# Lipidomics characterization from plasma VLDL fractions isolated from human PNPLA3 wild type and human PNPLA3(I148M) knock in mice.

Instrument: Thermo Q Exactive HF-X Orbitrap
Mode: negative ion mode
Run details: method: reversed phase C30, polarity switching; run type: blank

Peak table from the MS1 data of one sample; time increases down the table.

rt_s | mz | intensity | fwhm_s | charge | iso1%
514 | 884.0555 | 2.1e5 | 6 | 1 | 59
514 | 873.1624 | 1.5e5 | 6 | - | -
514 | 500.9068 | 9.1e4 | 45 | - | -
514 | 262.0752 | 7.2e4 | 11 | - | -
515 | 882.0581 | 1.8e5 | 6 | 1 | 73
515 | 892.0867 | 1.5e5 | 7 | 1 | 84
515 | 941.1490 | 1.1e5 | 5 | - | -
515 | 472.9364 | 1.1e5 | 49 | - | -
515 | 902.1148 | 9.9e4 | 5 | - | -
515 | 582.9095 | 9.4e4 | 59 | - | -
515 | 490.8594 | 7.3e4 | 7 | - | -
516 | 874.1633 | 1.4e5 | 4 | 1 | 86
516 | 871.1846 | 1.0e5 | 4 | 1 | 71
516 | 208.0726 | 7.5e4 | 23 | - | -
517 | 561.8790 | 1.1e5 | 10 | - | -
518 | 1566.9629 | 9.2e4 | 27 | - | -
518 | 508.8932 | 7.7e4 | 17 | - | -
518 | 236.1057 | 7.7e4 | 10 | - | -
518 | 203.0600 | 7.0e4 | 13 | - | -
518 | 307.8568 | 7.0e4 | 8 | - | -
518 | 244.1140 | 6.7e4 | 6 | - | -
519 | 262.9898 | 9.1e4 | 46 | - | -
519 | 576.8828 | 8.1e4 | 7 | - | -
520 | 224.9191 | 1.1e5 | 8 | - | -
520 | 542.8545 | 7.1e4 | 19 | - | -
520 | 230.0416 | 6.7e4 | 8 | - | -
521 | 658.8199 | 9.7e4 | 39 | - | -
522 | 1365.9735 | 1.4e5 | 10 | - | -
523 | 224.9229 | 1.6e5 | 22 | - | -
523 | 299.9191 | 8.1e4 | 19 | - | -
523 | 486.9525 | 6.8e4 | 8 | - | -
524 | 224.8034 | 8.3e4 | 21 | - | -
524 | 249.4393 | 6.9e4 | 14 | - | -
526 | 249.2200 | 1.6e5 | 33 | - | -
526 | 221.8007 | 6.4e4 | 25 | - | -
527 | 203.0600 | 7.0e4 | 26 | - | -
528 | 262.0746 | 7.6e4 | 6 | - | -
529 | 371.9011 | 7.3e4 | 7 | - | -
529 | 325.1845 | 1.2e5 | 64 | - | -
529 | 226.9656 | 9.7e4 | 75 | - | -
